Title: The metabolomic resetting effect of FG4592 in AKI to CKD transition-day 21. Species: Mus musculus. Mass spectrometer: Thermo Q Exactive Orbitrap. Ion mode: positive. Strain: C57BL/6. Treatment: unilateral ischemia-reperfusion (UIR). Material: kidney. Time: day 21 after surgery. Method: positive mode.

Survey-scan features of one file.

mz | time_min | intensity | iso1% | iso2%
107.1 | 6.36 | 4.9e5 | - | -
206.1 | 6.36 | 2.8e5 | - | -
174.1 | 6.36 | 2.3e5 | - | -
232.2 | 6.39 | 8.0e5 | - | -
229.2 | 6.39 | 6.0e5 | 14 | -
244.2 | 6.41 | 1.0e6 | - | -
144.1 | 6.41 | 7.5e5 | 10 | -
247.1 | 6.41 | 3.7e5 | - | -
129.1 | 6.41 | 3.2e5 | - | -
487.3 | 6.41 | 2.2e5 | - | -
191.1 | 6.41 | 1.9e5 | - | -
204.1 | 6.44 | 2.2e6 | 14 | -
205.1 | 6.44 | 2.1e6 | - | -
127.0 | 6.44 | 1.4e6 | - | -
121.0 | 6.44 | 7.8e5 | - | -
111.1 | 6.44 | 6.7e5 | - | -
90.5 | 6.44 | 4.6e5 | - | -
258.2 | 6.44 | 4.4e5 | - | -
115.0 | 6.44 | 3.6e5 | - | -
237.2 | 6.44 | 3.2e5 | - | -
196.1 | 6.44 | 2.9e5 | - | -
137.1 | 6.44 | 2.2e5 | - | -
268.1 | 6.44 | 2.1e5 | - | -
143.1 | 6.44 | 1.7e5 | - | -
264.2 | 6.47 | 7.1e5 | - | -
100.1 | 6.47 | 2.4e5 | - | -
222.1 | 6.47 | 2.1e5 | - | -
260.1 | 6.49 | 1.4e6 | 17 | -
144.1 | 6.49 | 8.6e5 | 9 | -
129.1 | 6.49 | 4.8e5 | - | -
138.1 | 6.49 | 3.8e5 | - | -
157.0 | 6.49 | 2.7e5 | - | -
168.1 | 6.49 | 2.3e5 | - | -
164.0 | 6.49 | 2.1e5 | - | -
141.1 | 6.49 | 2.0e5 | - | -
221.2 | 6.49 | 1.9e5 | - | -
199.2 | 6.52 | 7.7e5 | - | -
506.1 | 6.52 | 3.1e5 | - | -
169.1 | 6.52 | 2.8e5 | - | -
110.1 | 6.52 | 2.5e5 | - | -
185.1 | 6.52 | 2.0e5 | - | -
156.1 | 6.52 | 2.0e5 | - | -
367.1 | 6.54 | 2.4e6 | 16 | -
299.1 | 6.54 | 2.1e6 | - | -
136.1 | 6.54 | 1.9e6 | - | -
221.2 | 6.54 | 1.7e6 | - | -
123.1 | 6.54 | 1.4e6 | - | -
170.0 | 6.54 | 1.4e6 | 20 | -
284.2 | 6.54 | 1.2e6 | 12 | -
239.1 | 6.54 | 1.0e6 | - | -
391.3 | 6.54 | 7.2e5 | - | -
229.2 | 6.54 | 7.1e5 | 21 | -
142.1 | 6.54 | 3.9e5 | - | -
119.1 | 6.54 | 3.3e5 | - | -
256.2 | 6.54 | 2.6e5 | - | -
245.1 | 6.54 | 2.2e5 | - | -
349.1 | 6.54 | 1.9e5 | - | -
256.8 | 6.57 | 2.4e6 | - | -
384.8 | 6.57 | 1.9e6 | - | -
257.2 | 6.57 | 1.2e6 | - | -
223.1 | 6.57 | 4.7e5 | - | -
281.2 | 6.57 | 3.6e5 | 21 | -
314.2 | 6.57 | 3.1e5 | - | -
142.2 | 6.57 | 2.8e5 | - | -
152.1 | 6.57 | 2.2e5 | - | -
195.1 | 6.57 | 1.8e5 | - | -
229.2 | 6.60 | 1.4e6 | 11 | -
304.2 | 6.60 | 8.7e5 | - | -
144.1 | 6.60 | 7.7e5 | - | -
144.1 | 6.60 | 5.2e5 | - | -
167.0 | 6.60 | 3.8e5 | - | -
112.0 | 6.60 | 2.5e5 | - | -
304.1 | 6.62 | 7.0e5 | - | -
129.1 | 6.62 | 4.8e5 | - | -
117.1 | 6.62 | 2.0e5 | - | -
211.1 | 6.62 | 1.9e5 | - | -
261.1 | 6.65 | 2.5e6 | - | -
155.0 | 6.65 | 2.5e6 | - | -
123.1 | 6.65 | 1.4e6 | - | -
391.3 | 6.65 | 7.7e5 | - | -
151.1 | 6.65 | 4.8e5 | - | -
146.1 | 6.65 | 4.7e5 | - | -
247.1 | 6.65 | 3.8e5 | - | -
100.1 | 6.65 | 2.7e5 | - | -
114.1 | 6.67 | 8.2e5 | - | -
152.1 | 6.67 | 3.3e5 | - | -
227.2 | 6.67 | 2.7e5 | - | -
293.2 | 6.67 | 2.6e5 | - | -
223.1 | 6.67 | 2.4e5 | - | -
182.1 | 6.67 | 2.2e5 | - | -
167.0 | 6.67 | 1.9e5 | - | -
206.0 | 6.70 | 2.0e6 | - | -
102.1 | 6.70 | 8.2e5 | - | -
146.1 | 6.70 | 7.7e5 | - | -
107.1 | 6.70 | 4.0e5 | - | -
118.1 | 6.72 | 2.3e6 | - | -
254.2 | 6.72 | 2.0e6 | - | -
130.1 | 6.72 | 1.3e6 | 6 | -
381.1 | 6.72 | 5.1e5 | - | -
144.1 | 6.74 | 3.5e6 | - | -
118.1 | 6.74 | 3.4e6 | - | -
132.1 | 6.74 | 3.1e6 | 10 | -
170.1 | 6.74 | 1.7e6 | - | -
209.1 | 6.74 | 1.7e6 | 11 | -
385.3 | 6.74 | 1.7e6 | - | -
160.1 | 6.74 | 1.6e6 | 13 | -
231.1 | 6.74 | 1.6e6 | - | -
130.1 | 6.74 | 1.5e6 | - | -
116.1 | 6.74 | 1.3e6 | - | -
224.1 | 6.74 | 1.1e6 | - | -
143.1 | 6.74 | 7.5e5 | - | -
199.2 | 6.74 | 7.1e5 | - | -
227.1 | 6.74 | 6.8e5 | - | -
194.1 | 6.74 | 6.3e5 | - | -
130.1 | 6.74 | 6.0e5 | - | -
117.1 | 6.74 | 4.9e5 | - | -
115.1 | 6.74 | 3.2e5 | - | -
195.1 | 6.74 | 2.6e5 | - | -
163.0 | 6.74 | 2.6e5 | - | -
120.0 | 6.74 | 2.6e5 | - | -
190.1 | 6.74 | 2.1e5 | - | -
178.1 | 6.74 | 2.0e5 | - | -
257.2 | 6.77 | 3.1e6 | - | -
83.1 | 6.77 | 3.1e6 | 9 | -
144.1 | 6.77 | 1.6e6 | - | -
111.1 | 6.77 | 7.8e5 | - | -
221.1 | 6.77 | 5.4e5 | - | -
348.1 | 6.77 | 4.6e5 | - | -
99.1 | 6.77 | 4.0e5 | - | -
183.0 | 6.77 | 3.8e5 | - | -
195.1 | 6.77 | 3.7e5 | - | -
112.1 | 6.77 | 3.6e5 | - | -
129.1 | 6.77 | 3.5e5 | - | -
140.1 | 6.77 | 3.4e5 | - | -
125.1 | 6.77 | 3.2e5 | - | -
169.1 | 6.77 | 3.0e5 | - | -
182.0 | 6.77 | 2.9e5 | - | -
92.7 | 6.77 | 1.7e5 | - | -
241.1 | 6.79 | 2.3e6 | - | -
141.0 | 6.79 | 1.7e6 | - | -
137.0 | 6.79 | 1.2e6 | - | -
478.2 | 6.79 | 1.1e6 | - | -
200.1 | 6.79 | 1.0e6 | - | -
116.1 | 6.79 | 9.4e5 | - | -
200.0 | 6.79 | 8.0e5 | - | -
243.1 | 6.79 | 5.7e5 | - | -
114.1 | 6.79 | 4.8e5 | - | -
204.1 | 6.79 | 4.2e5 | - | -
786.2 | 6.79 | 3.9e5 | - | -
439.1 | 6.79 | 3.3e5 | - | -
154.0 | 6.79 | 2.9e5 | - | -
165.0 | 6.79 | 2.4e5 | - | -
155.0 | 6.81 | 3.5e6 | 15 | -
137.0 | 6.81 | 2.4e6 | 4 | -
127.0 | 6.81 | 1.4e6 | - | -
166.1 | 6.81 | 9.4e5 | - | -
127.1 | 6.81 | 6.6e5 | - | -
107.1 | 6.81 | 5.7e5 | - | -
129.1 | 6.81 | 5.2e5 | - | -
110.5 | 6.81 | 2.8e5 | - | -
99.0 | 6.81 | 2.5e5 | - | -
228.0 | 6.81 | 2.5e5 | - | -
94.1 | 6.81 | 2.3e5 | - | -
222.1 | 6.81 | 2.2e5 | - | -
168.1 | 6.81 | 2.2e5 | - | -
324.2 | 6.84 | 2.3e6 | - | -
171.1 | 6.84 | 2.2e6 | - | -
710.2 | 6.84 | 1.6e6 | - | -
114.1 | 6.84 | 1.4e6 | 14 | -
710.3 | 6.84 | 1.0e6 | - | -
262.1 | 6.84 | 1.0e6 | - | -
194.1 | 6.84 | 7.1e5 | - | -
281.2 | 6.84 | 3.8e5 | - | -
827.8 | 6.84 | 2.9e5 | - | -
792.1 | 6.84 | 2.8e5 | - | -
855.3 | 6.84 | 2.7e5 | - | -
117.1 | 6.84 | 2.5e5 | - | -
141.1 | 6.84 | 2.2e5 | - | -
238.2 | 6.84 | 2.0e5 | - | -
733.5 | 6.84 | 1.9e5 | - | -
102.1 | 6.86 | 1.7e6 | - | -
709.9 | 6.86 | 1.4e6 | 22 | -
828.1 | 6.86 | 1.0e6 | - | -
145.0 | 6.86 | 9.6e5 | - | -
828.2 | 6.86 | 8.9e5 | - | -
621.4 | 6.86 | 7.7e5 | - | -
827.9 | 6.86 | 7.2e5 | 24 | -
621.2 | 6.86 | 5.5e5 | - | -
710.5 | 6.86 | 4.7e5 | - | -
621.6 | 6.86 | 4.5e5 | - | -
151.1 | 6.86 | 4.0e5 | - | -
679.2 | 6.86 | 3.1e5 | - | -
855.1 | 6.86 | 2.8e5 | - | -
732.9 | 6.86 | 2.7e5 | - | -
140.1 | 6.86 | 2.4e5 | - | -
679.1 | 6.86 | 2.4e5 | - | -
641.7 | 6.86 | 2.3e5 | - | -
250.2 | 6.86 | 2.2e5 | - | -
792.2 | 6.86 | 2.2e5 | - | -
792.4 | 6.86 | 2.1e5 | - | -
